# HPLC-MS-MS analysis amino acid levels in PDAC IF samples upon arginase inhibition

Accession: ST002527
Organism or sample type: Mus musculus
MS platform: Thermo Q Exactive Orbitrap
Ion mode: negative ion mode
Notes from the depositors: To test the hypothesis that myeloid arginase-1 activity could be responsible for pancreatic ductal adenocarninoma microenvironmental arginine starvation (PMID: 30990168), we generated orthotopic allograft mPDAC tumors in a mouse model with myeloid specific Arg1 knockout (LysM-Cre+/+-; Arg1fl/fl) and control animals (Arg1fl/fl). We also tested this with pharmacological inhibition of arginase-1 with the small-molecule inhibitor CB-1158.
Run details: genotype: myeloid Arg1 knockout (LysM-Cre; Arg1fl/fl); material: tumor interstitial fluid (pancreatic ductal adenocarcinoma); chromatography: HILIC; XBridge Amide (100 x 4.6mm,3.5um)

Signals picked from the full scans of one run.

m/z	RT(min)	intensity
133.026	8.78	3.0e5
361.102	8.78	2.0e5
128.031	8.78	1.6e5
317.040	8.78	1.4e5
301.065	8.78	1.2e5
114.999	8.78	1.2e5
117.008	8.78	9.7e4
101.072	8.78	4.7e4
175.036	8.80	6.6e5
75.022	8.80	1.5e5
139.045	8.80	8.2e4
94.991	8.80	6.4e4
133.336	8.82	5.2e5
132.695	8.82	4.9e5
291.131	8.82	2.6e5
136.037	8.82	2.6e5
131.714	8.82	2.4e5
213.017	8.82	2.1e5
360.118	8.82	2.0e5
145.428	8.82	1.9e5
144.697	8.82	1.7e5
89.201	8.82	1.6e5
300.082	8.82	1.2e5
74.158	8.82	1.1e5
73.892	8.82	1.1e5
192.023	8.82	1.1e5
369.068	8.82	9.6e4
279.035	8.82	9.1e4
136.043	8.82	7.0e4
218.994	8.82	5.9e4
118.041	8.82	4.6e4
209.030	8.85	4.5e5
125.036	8.85	4.3e5
146.059	8.85	4.1e5
429.105	8.85	3.6e5
88.988	8.85	3.1e5
227.065	8.85	3.0e5
347.086	8.85	2.3e5
316.055	8.85	1.9e5
479.094	8.85	1.5e5
78.958	8.85	1.2e5
303.024	8.85	1.1e5
82.030	8.85	1.0e5
134.895	8.85	1.0e5
296.052	8.85	1.0e5
84.046	8.85	1.0e5
287.050	8.85	8.5e4
118.999	8.85	6.2e4
122.033	8.85	5.2e4
98.967	8.85	5.2e4
258.038	8.87	5.5e5
114.020	8.87	4.7e5
284.268	8.87	2.9e5
110.985	8.87	2.1e5
302.533	8.87	1.7e5
385.042	8.87	1.7e5
230.007	8.87	1.4e5
78.959	8.87	1.3e5
386.062	8.87	1.3e5
222.098	8.87	1.2e5
329.087	8.87	1.2e5
398.074	8.87	1.1e5
215.046	8.87	9.1e4
181.039	8.87	9.0e4
97.041	8.87	7.6e4
127.015	8.87	7.2e4
167.878	8.87	7.0e4
304.044	8.87	6.7e4
99.056	8.87	4.7e4
83.014	8.87	4.4e4
243.039	8.90	5.4e5
165.019	8.90	4.3e5
394.162	8.90	4.2e5
140.012	8.90	1.3e5
312.143	8.90	1.2e5
289.068	8.90	1.2e5
135.971	8.90	6.1e4
136.991	8.90	6.1e4
189.041	8.90	6.0e4
238.892	8.92	4.4e5
175.025	8.92	3.6e5
325.175	8.92	3.1e5
203.067	8.92	2.8e5
162.079	8.92	1.1e5
350.099	8.92	7.4e4
144.046	8.92	5.6e4
245.037	8.92	4.7e4
369.118	8.92	4.6e4
169.877	8.92	4.0e4
215.082	8.95	4.1e5
312.026	8.95	3.3e5
226.996	8.95	2.5e5
354.201	8.95	2.0e5
142.999	8.95	1.8e5
363.131	8.95	1.1e5
351.119	8.95	1.1e5
217.079	8.95	1.1e5
104.031	8.95	1.0e5
208.986	8.95	1.0e5
432.118	8.95	1.0e5
